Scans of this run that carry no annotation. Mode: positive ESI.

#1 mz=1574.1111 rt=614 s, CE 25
184.0729 100
665.5495 40
627.5338 25
806.5708 9
185.0764 8
341.3041 7
787.6040 5
86.0968 4
786.5991 3
788.6071 3

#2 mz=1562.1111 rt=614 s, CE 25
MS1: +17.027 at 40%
653.5484 100
627.5334 69
341.3040 21
184.0729 17
652.5377 9
651.5335 6
628.5369 6
95.0858 4
367.3195 3
81.0703 3
203.1789 3
794.5748 3
629.5397 3
91.0545 2
119.0856 2
109.1012 2
267.2676 2
131.0854 2
93.0701 2

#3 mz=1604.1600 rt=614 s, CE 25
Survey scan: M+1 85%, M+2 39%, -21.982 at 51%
184.0728 100
836.6138 25
86.0968 3

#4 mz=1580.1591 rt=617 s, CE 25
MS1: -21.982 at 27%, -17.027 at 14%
184.0728 100
812.6145 24
86.0968 3

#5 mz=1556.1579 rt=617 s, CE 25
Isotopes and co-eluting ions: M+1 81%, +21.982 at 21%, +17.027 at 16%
184.0728 100
812.6144 22
86.0968 3

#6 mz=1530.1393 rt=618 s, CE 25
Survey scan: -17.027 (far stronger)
184.0728 100
786.5987 24
86.0967 3

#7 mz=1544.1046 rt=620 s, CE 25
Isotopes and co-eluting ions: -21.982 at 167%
184.0728 100
627.5332 63
385.2724 42
341.3037 17
392.2910 17
800.6151 16
635.5377 5
86.0968 3
95.0857 3
775.6033 3
307.2987 3
81.0703 3
720.5897 3
774.5966 3
185.0763 3
776.5690 2
119.0855 2
91.0545 2
93.0701 2

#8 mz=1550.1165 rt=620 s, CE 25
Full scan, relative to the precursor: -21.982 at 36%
665.5483 100
603.5330 72
184.0728 34
806.5673 5
774.5998 4
95.0857 3
81.0702 3
627.5317 3
355.3191 2
109.1011 2

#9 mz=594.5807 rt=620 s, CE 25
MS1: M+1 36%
594.5805 100
338.3405 30
283.2622 24
356.3503 2
88.0759 2
184.0730 1

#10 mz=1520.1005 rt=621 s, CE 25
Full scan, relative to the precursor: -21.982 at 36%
603.5330 100
385.2723 82
604.5364 82
386.2756 32
392.2910 32
184.0728 26
627.5334 12
628.5366 11
393.2943 10
389.3036 10
95.0857 8
81.0702 7
341.3038 6
635.5384 6
636.5412 6
307.2995 5
93.0702 5
109.1011 4
91.0544 4
390.3072 4
294.3145 3
119.0854 3

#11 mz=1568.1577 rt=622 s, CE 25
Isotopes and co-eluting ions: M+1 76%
184.0730 100
824.6149 24
86.0968 3

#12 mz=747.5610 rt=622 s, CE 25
184.0730 100
606.5435 14
185.0764 13
604.5376 3
86.0968 3
605.5413 3

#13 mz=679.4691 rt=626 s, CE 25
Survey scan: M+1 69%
679.4652 100
301.2249 28
95.0861 15
298.0334 14
81.0699 13
151.0600 11
117.1533 11

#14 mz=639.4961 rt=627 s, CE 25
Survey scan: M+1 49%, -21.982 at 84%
639.4943 100
339.2879 2
301.2150 1
357.2361 1
159.8660 1
361.2701 1
359.2549 1
337.2729 1
159.8829 1

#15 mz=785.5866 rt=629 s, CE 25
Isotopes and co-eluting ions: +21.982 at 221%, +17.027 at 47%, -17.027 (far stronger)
184.0730 100
644.5593 15
185.0765 15
785.5834 7
86.0968 4
356.3235 4
357.3262 3
642.5525 3
186.0774 2
643.5546 2
124.9996 2
355.3203 2

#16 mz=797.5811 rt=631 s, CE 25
184.0730 100
185.0764 11
656.5600 5
86.0968 4

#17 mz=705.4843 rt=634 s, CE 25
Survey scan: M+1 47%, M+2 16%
184.0730 100
705.4757 55
301.2291 22
185.0769 11
222.2221 9
186.0774 9
197.2335 8
115.8953 7

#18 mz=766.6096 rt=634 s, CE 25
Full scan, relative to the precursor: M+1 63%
184.0728 100
625.5155 8
86.0968 4
766.6185 4

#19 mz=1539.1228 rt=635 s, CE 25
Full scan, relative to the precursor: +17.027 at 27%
629.5489 100
184.0730 9
630.5527 5
628.5383 4
654.5524 3
627.5333 3
631.5558 2
341.3039 2
95.0858 2
604.5370 2

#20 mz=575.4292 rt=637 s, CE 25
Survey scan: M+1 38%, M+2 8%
305.1373 100
333.1685 49
193.0128 9
323.1482 3
365.1931 3
85.1014 2
351.1791 2

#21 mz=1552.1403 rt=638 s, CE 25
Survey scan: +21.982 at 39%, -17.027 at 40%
184.0730 100
629.5496 35
641.5497 29
800.6160 21
355.3203 7
86.0969 3
782.5630 3
628.5404 3
642.5539 3

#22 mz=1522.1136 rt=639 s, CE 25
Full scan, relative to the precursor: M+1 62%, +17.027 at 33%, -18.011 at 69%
629.5486 100
361.2726 30
392.2913 16
628.5375 9
627.5331 6
184.0729 5
611.5391 4
341.3039 4
95.0857 4
81.0703 3
203.1787 3
362.2755 3
121.1010 3
119.0856 2
109.1012 2
307.2986 2
93.0701 2

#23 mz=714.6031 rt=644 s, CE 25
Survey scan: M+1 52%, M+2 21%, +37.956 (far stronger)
573.4826 100
301.2159 92
184.0741 66
109.1009 60
673.6617 53
95.0857 47
569.8635 46
83.0863 45

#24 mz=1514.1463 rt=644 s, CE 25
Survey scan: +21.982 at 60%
184.0729 100
762.5990 24
603.5339 5
629.5485 5
86.0968 3

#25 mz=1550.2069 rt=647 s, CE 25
184.0728 100
762.5994 7
789.6180 7
185.0761 6
763.6025 6
788.6151 6
86.0968 4

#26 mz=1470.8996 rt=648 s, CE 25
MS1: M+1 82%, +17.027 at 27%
204.0862 100
264.2678 41
186.0757 37
618.6172 27
126.0548 14
290.0862 13
366.1384 12
144.0652 11
138.0546 10
780.6696 8
600.6069 7
168.0650 6
282.2784 5
308.0969 5
1145.8011 4
252.2681 3
942.7232 3
84.0447 2
222.0967 2

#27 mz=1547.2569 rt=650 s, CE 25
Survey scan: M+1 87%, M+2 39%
184.0728 100
788.6150 9
759.6400 4
86.0968 3
1547.2351 3

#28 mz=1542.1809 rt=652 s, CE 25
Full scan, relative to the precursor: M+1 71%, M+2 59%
184.0730 100
788.6154 23
86.0969 3
789.6184 2

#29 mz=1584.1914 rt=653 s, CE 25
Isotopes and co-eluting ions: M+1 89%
184.0728 100
788.6145 26
86.0968 3

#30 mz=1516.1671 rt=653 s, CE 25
184.0730 100
788.6152 27
86.0968 3
617.5515 3

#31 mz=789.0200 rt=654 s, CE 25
184.0730 100
86.0968 4
124.9997 2

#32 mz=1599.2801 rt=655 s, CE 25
184.0729 100
185.0762 6
788.6155 5
789.6179 4
86.0968 4
812.6732 3
811.6703 2

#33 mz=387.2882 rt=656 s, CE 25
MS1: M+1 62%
387.2881 100
95.0858 15
81.0702 14
93.0701 13
91.0545 12
79.0546 11
119.0856 10
105.0700 10
133.1010 8
107.0855 8
121.1011 7
145.1010 7
131.0853 7
295.2410 6
109.1012 6
313.2519 6
159.1162 5
117.0696 5
147.1164 5
135.1167 5
173.1320 4
175.1476 3

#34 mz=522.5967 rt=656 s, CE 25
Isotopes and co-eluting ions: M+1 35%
522.5962 100
284.2932 1
301.2173 1

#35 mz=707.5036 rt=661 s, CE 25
335.1646 100
184.0735 87
336.1693 83
334.1568 25
185.0756 18
377.1914 16
99.8580 14
110.9480 13
177.0451 13

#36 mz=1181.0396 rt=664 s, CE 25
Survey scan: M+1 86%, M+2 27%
588.5309 100
615.4944 31

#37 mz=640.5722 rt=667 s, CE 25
356.3514 100
311.2936 82
384.3827 24
283.2620 18
605.5302 14
578.5857 14
340.2859 12
341.2930 10
339.2797 10
342.2981 8
160.1479 6
338.2776 6
374.3612 5
160.1650 4
343.3011 3
301.2260 3

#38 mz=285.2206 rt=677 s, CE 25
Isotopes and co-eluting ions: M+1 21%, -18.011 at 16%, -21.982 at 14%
121.1011 100
285.2198 85
93.0702 76
193.1583 7
145.1007 6
123.0799 6
199.1481 6
79.0546 5
227.1779 4
109.1013 4
135.1164 4
175.1480 4
81.0702 3
173.1322 3
91.0545 3
159.1168 3
171.1161 3
95.0857 3
133.1013 3
267.2094 2
105.0698 2
107.0857 2

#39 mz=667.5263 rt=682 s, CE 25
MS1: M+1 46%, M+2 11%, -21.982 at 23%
667.5242 100
339.2888 2
329.2452 1
385.2699 1
166.8728 1
361.2709 1
166.8904 1
363.2864 1
301.2303 1

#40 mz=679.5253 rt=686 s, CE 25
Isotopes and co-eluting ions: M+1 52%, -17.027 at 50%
679.5271 100
327.2285 2
383.2551 2
184.0730 2
169.8744 1
353.3053 1
511.2383 1
88.1121 1
327.2881 1
95.0856 1
90.0761 1

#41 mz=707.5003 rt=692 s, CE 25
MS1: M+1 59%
707.5023 100
184.0728 33
301.2463 17
639.4887 14
301.2055 11
165.0911 10
88.1124 9
287.1935 9
249.8277 8
240.0490 7
184.0563 7

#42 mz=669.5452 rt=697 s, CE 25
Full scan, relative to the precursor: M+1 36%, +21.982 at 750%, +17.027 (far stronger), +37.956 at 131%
341.3039 100
669.5410 82
311.2359 70
293.2254 38
385.2724 14
269.2254 14
227.1789 14
213.1632 9
95.0858 9
215.1790 8
81.0703 8
283.2410 7
109.1014 7
201.1633 7
175.1478 7
211.1474 7
173.1321 6
185.1319 6
161.1321 6
223.1481 6
199.1477 6
131.0855 6

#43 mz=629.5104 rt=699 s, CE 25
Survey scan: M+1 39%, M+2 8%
629.5085 100
359.2550 2
337.2724 2
327.2879 1
303.2287 1
301.2151 1

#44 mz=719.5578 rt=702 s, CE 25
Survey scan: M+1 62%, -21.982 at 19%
719.5568 100
184.0730 26
185.0764 4
79.9483 3
383.2911 2
337.2727 2
578.5211 2
359.2547 2
439.3185 1
179.8797 1
79.9543 1
417.3356 1
179.8997 1
301.2146 1
95.0858 1
86.0966 1

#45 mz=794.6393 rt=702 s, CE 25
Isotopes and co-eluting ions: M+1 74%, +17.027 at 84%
184.0730 100
653.5455 21
86.0968 4
197.0806 4
521.3787 3
124.9996 2
95.0859 2

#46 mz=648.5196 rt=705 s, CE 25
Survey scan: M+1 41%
333.1686 100
305.1372 79
630.6183 12
264.2683 11
300.2899 9
282.2783 9
301.2303 7
193.0126 6
85.1015 5
393.2271 4
365.1952 3
265.2490 3
374.1965 3
81.0703 3
168.0560 2
262.2530 2
157.8779 2

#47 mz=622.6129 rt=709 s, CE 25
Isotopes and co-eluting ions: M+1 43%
622.6118 100
338.3406 26
311.2934 22
356.3507 1
88.0760 1
300.2891 1
282.2781 1
604.6014 1
264.2666 1
184.0722 1

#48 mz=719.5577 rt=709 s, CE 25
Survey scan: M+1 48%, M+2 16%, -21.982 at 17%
719.5574 100
184.0729 7
79.9485 3
88.1124 3
381.2750 3
339.2892 2
437.3018 1
179.8799 1
578.5193 1
185.0768 1
361.2710 1
79.9543 1
415.3199 1
179.8999 1
301.2394 1

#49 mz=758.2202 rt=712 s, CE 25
184.0729 100
299.0608 14
359.0275 7
167.0551 4
239.0942 4
86.0967 4
415.0352 3
355.0688 3
429.0879 3
225.0421 2

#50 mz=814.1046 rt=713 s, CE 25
184.0729 100
86.0968 5
124.9997 3

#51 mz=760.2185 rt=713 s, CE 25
184.0729 100
299.0609 5
86.0968 4
185.0763 4
619.5663 3
301.0585 3
167.0551 2
359.0279 2
300.0613 2
361.0257 2

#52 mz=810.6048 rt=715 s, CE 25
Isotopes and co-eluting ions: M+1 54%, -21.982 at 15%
184.0729 100
627.5869 69
751.5791 56
86.0968 14
626.5836 9
146.9814 9
750.5762 4
124.9998 2

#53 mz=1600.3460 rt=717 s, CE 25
184.0728 100
185.0760 6
86.0968 3
814.6860 2
787.6682 2
813.6827 2
788.6707 2

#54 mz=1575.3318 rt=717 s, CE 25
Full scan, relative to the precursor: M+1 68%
184.0728 100
185.0760 6
788.6703 5
787.6676 5
86.0968 3

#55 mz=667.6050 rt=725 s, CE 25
383.2540 100
341.3045 90
327.2286 89
166.8732 54
363.2888 32
166.8913 28
361.2735 27

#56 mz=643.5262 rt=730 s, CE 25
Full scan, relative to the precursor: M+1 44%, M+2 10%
643.5242 100
160.8731 1
359.2549 1
337.2719 1
341.3039 1
160.8903 1
339.2877 1
361.2691 1

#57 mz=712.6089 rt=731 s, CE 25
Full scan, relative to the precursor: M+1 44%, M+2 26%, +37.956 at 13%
577.5174 100
421.3301 32
395.3146 27
644.5294 19
439.3404 8
95.0857 5
313.2718 5
265.2516 5
81.0703 5
83.0495 5
239.2356 4
551.5024 4
339.2896 4
381.2976 4
109.1011 4
83.0859 3
97.1016 3
367.3202 3
428.4084 3
123.1167 2
311.2941 2
85.1014 2

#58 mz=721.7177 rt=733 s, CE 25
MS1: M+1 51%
102.1278 100
184.0730 6
264.2677 3

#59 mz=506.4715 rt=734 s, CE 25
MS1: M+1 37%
506.4708 100
126.6118 1

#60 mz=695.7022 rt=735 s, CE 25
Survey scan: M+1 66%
102.1279 100
264.2680 4

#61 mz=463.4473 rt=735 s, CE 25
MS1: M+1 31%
463.4471 100
115.8569 1
407.3860 1
115.8676 1

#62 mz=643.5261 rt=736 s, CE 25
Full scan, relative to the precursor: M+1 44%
643.5242 100
359.2538 2
337.2732 1
160.8732 1
341.3033 1
301.2299 1
160.8900 1
303.2290 1
363.2846 1

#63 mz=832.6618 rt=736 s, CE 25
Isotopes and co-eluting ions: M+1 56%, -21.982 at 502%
832.6613 100
184.0730 2
208.1550 1
208.1801 1

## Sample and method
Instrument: Thermo Q Exactive Plus Orbitrap
This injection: method: positive mode, reversed phase C18; run type: pooled QC; chromatography: Reversed phase; ACQUITY UPLC CSH C18 (100 x 2.1mm,1.7um); material: Liver
Title: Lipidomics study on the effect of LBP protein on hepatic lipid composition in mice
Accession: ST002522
